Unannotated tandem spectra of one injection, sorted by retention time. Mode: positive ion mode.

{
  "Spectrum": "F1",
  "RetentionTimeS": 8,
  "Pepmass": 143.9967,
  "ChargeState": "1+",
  "peakList": [[78.9972,3],[84.9598,100],[97.0076,12],[102.9702,21],[120.0236,28],[120.9808,7],[121.9661,3],[122.0192,42]]
}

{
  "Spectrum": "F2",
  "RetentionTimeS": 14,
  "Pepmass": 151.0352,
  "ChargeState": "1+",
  "peakList": [[74.9278,4],[75.9356,22],[82.0142,9],[86.9930,10],[93.9462,11],[100.0243,53],[101.0247,3],[105.0032,29],[110.0090,11],[115.9544,17],[115.9644,3],[117.9699,4],[118.0348,18],[118.9670,21],[123.0141,3],[128.0192,100],[129.0204,4],[133.9644,23],[146.0300,17]]
}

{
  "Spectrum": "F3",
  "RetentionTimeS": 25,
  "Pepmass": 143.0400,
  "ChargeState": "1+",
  "peakList": [[78.9972,5],[79.0180,5],[84.9597,83],[97.0075,22],[102.0129,7],[102.9702,17],[120.0235,100],[120.9806,6]]
}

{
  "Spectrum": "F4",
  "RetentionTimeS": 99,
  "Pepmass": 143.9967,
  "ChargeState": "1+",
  "peakList": [[84.9598,100],[97.0076,13],[102.9702,19],[120.0235,31],[120.9807,6],[121.9659,5],[122.0192,45]]
}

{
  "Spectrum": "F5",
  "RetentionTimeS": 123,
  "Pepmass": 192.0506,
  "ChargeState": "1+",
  "peakList": [[58.0657,4],[65.9309,3],[66.9329,3],[104.0728,4],[105.0699,4],[128.0189,24],[133.0652,16],[151.0240,21],[151.0420,4],[168.0561,17],[169.0346,100],[169.0518,18],[170.0347,7],[171.0306,5]]
}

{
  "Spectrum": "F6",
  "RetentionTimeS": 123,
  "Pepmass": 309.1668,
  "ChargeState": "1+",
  "peakList": [[245.0691,25],[263.0794,9],[309.1664,100]]
}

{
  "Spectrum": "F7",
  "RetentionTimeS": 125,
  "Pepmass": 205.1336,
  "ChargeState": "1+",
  "peakList": [[52.9620,6],[78.8982,6],[113.9638,30],[131.9742,16],[152.1502,7],[154.9901,9],[189.1820,7],[205.1334,100]]
}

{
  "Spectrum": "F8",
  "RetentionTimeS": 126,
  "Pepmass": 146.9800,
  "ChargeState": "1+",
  "peakList": [[64.9276,20],[105.9538,12],[122.0190,8],[123.0225,4],[123.9643,100],[124.0147,25],[146.9805,7]]
}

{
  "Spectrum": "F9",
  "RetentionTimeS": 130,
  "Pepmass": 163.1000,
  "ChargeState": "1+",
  "peakList": [[72.9372,5],[79.0210,4],[80.9450,3],[82.0138,24],[100.0242,100],[107.0852,3],[113.9638,19],[116.9661,13],[118.0348,44],[121.1008,3],[121.9567,11],[122.0712,3],[123.0402,5],[123.0790,3],[131.9741,15],[135.0915,3],[136.0867,5],[139.9821,23],[140.0297,6],[140.9721,5],[163.0976,81]]
}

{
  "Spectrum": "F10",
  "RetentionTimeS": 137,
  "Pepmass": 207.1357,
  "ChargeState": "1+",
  "peakList": [[84.9597,67],[102.9702,12],[115.9640,100],[116.9719,5],[125.9865,10],[133.9747,29],[143.9967,20],[148.0871,4],[149.0595,5],[165.1131,3],[165.9910,6],[166.0977,3],[184.0013,8]]
}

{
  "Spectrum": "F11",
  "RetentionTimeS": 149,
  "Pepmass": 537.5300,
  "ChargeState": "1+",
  "peakList": [[77.0328,3],[131.9579,4],[143.8450,4],[281.2935,23],[282.2787,100],[283.2847,4],[299.3054,18]]
}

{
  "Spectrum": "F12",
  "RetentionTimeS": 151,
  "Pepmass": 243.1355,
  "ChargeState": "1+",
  "peakList": [[72.9692,5],[99.9324,4],[104.8728,4],[153.0996,5],[173.0959,5],[243.1365,100]]
}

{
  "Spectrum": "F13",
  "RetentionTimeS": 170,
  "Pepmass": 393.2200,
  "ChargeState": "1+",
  "peakList": [[169.8190,4],[275.9240,6],[307.1370,20],[309.1516,30],[311.1671,12],[327.1620,8],[329.1776,100],[347.1887,29],[348.1915,6]]
}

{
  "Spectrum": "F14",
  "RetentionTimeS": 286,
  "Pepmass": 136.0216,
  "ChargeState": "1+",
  "peakList": [[54.0343,5],[54.9472,2],[55.8901,2],[88.9524,3],[94.0653,4],[95.0602,5],[124.8978,3],[136.0217,100]]
}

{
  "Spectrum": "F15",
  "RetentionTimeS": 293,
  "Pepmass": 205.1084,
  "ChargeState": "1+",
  "peakList": [[115.9641,100],[116.9722,7],[133.9747,31],[156.9908,6],[165.1139,6],[165.9915,5],[184.0016,10]]
}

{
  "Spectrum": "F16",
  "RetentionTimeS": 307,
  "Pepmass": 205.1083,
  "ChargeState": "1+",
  "peakList": [[72.9372,4],[90.9476,3],[113.9637,100],[116.0524,4],[131.9743,43],[154.9902,8],[163.0980,16],[164.0816,4],[205.1082,18]]
}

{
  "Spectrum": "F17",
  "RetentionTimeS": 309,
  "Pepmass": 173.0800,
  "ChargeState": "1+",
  "peakList": [[59.0495,7],[107.0222,4],[116.9719,6],[132.0808,4],[173.0800,100]]
}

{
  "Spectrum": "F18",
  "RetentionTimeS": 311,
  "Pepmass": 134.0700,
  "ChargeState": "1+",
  "peakList": [[86.0359,3],[90.0009,6],[93.0444,4],[94.0652,4],[107.0605,7],[134.0711,100]]
}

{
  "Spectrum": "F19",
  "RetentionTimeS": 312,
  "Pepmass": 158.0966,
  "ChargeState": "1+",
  "peakList": [[70.9273,2],[86.8784,2],[102.0913,15],[115.9641,4],[117.9594,5],[135.9704,3],[158.0965,100]]
}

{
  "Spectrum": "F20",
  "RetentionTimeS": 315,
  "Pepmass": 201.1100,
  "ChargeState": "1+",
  "peakList": [[51.9769,42],[53.9877,50],[55.9073,42],[56.0523,44],[81.9041,54],[82.0684,47],[117.9596,77],[119.0602,66],[160.0873,100],[161.0942,56],[175.0976,87]]
}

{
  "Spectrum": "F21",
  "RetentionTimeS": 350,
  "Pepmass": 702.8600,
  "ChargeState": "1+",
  "peakList": [[90.9766,54],[158.9640,59],[226.9515,100],[294.9379,3],[362.9263,15]]
}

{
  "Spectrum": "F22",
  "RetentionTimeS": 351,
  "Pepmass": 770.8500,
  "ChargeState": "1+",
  "peakList": [[90.9767,57],[158.9641,62],[226.9516,100],[294.9390,7],[362.9263,20]]
}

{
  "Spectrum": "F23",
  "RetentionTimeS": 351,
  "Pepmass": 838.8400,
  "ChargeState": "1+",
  "peakList": [[90.9766,40],[158.9641,61],[226.9515,100],[227.9530,3],[362.9257,16],[409.1359,3],[430.9151,9]]
}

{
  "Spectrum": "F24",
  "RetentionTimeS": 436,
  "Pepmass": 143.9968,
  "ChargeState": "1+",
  "peakList": [[84.9598,100],[97.0076,13],[102.9702,18],[120.0235,30],[120.9806,7],[121.9661,4],[122.0192,48]]
}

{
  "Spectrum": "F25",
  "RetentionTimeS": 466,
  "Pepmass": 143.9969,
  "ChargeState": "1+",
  "peakList": [[78.9971,4],[84.9598,100],[97.0076,14],[102.9703,18],[120.0236,30],[120.9807,7],[121.9661,4],[122.0192,49]]
}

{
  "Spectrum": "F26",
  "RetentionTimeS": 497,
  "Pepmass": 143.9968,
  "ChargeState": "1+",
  "peakList": [[84.9598,100],[97.0076,13],[102.0130,3],[102.9703,19],[120.0236,32],[120.9808,7],[121.9661,3],[122.0192,41]]
}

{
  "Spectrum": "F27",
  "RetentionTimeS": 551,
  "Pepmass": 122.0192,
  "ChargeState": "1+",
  "peakList": [[56.9654,2],[60.9870,1],[78.9972,6],[79.0180,11],[84.9598,24],[88.0232,2],[95.0493,1],[97.0076,29],[99.0032,2],[100.0243,2],[102.9703,3],[116.9659,1],[120.0234,2],[122.0193,100]]
}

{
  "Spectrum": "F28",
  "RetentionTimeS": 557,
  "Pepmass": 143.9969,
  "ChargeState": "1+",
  "peakList": [[84.9598,100],[97.0077,15],[102.9703,20],[120.0236,36],[120.9808,6],[121.9660,4],[122.0193,58]]
}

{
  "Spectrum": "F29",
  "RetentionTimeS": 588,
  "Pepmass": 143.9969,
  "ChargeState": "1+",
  "peakList": [[78.9972,4],[84.9598,100],[97.0076,19],[102.0129,3],[102.9703,19],[120.0237,47],[120.9809,6],[121.9663,6],[122.0192,69]]
}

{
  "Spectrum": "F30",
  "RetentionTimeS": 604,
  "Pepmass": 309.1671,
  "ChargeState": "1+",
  "peakList": [[73.0715,6],[200.0471,7],[245.0693,42],[263.0792,10],[309.1663,100]]
}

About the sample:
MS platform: Q Exactive
Study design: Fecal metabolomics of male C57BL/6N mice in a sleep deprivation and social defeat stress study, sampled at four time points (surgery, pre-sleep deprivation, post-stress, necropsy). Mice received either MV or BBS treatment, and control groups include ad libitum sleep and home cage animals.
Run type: blank
Method: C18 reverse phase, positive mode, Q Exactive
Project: ONR Primary - Stool
MassIVE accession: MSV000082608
